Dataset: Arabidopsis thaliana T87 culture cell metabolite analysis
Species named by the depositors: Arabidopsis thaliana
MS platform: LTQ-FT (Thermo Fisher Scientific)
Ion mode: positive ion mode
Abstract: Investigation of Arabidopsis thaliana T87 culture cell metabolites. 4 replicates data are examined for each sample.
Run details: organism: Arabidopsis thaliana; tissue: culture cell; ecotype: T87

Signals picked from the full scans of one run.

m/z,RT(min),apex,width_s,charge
670.402,42.18,6.6e4,11,1
701.352,42.96,6.7e4,17,-
701.373,42.98,5.3e5,17,1
1380.764,42.98,3.0e5,12,1
348.209,42.98,8.3e4,15,2
724.449,42.98,8.0e4,15,-
696.431,42.98,5.8e4,15,-
1037.556,42.98,5.5e4,11,2
679.391,42.99,1.3e6,13,1
1357.778,42.99,3.8e5,10,1
339.696,42.99,1.1e5,13,2
517.338,42.99,9.3e4,14,1
698.364,43.01,5.9e4,14,2
696.418,43.02,9.7e5,15,1
1374.805,43.02,4.5e5,11,1
1379.761,43.02,4.0e5,12,-
661.381,43.02,2.6e5,13,1
1339.767,43.02,7.1e4,10,1
499.327,43.04,8.1e4,13,-
355.285,43.04,7.1e4,14,1
724.449,43.89,5.9e4,12,-
680.395,43.90,2.1e5,12,-
1379.761,43.92,2.3e5,9,1
1357.778,43.92,1.4e5,8,1
696.418,43.93,8.4e5,12,1
701.373,43.93,5.2e5,14,1
1374.805,43.93,2.2e5,9,1
517.338,43.93,9.9e4,11,-
348.209,43.93,7.8e4,11,2
679.391,43.95,6.0e5,12,-
620.365,44.42,6.6e4,11,1
655.391,44.87,5.7e4,12,1
672.418,44.89,6.9e4,12,1
677.373,44.89,6.1e4,12,1
460.270,44.98,5.9e4,15,1
404.338,45.51,7.4e4,13,1
360.311,45.74,6.7e4,15,-
337.235,45.74,5.4e4,14,-
332.280,45.74,5.4e4,12,1
404.338,45.86,1.0e5,12,1
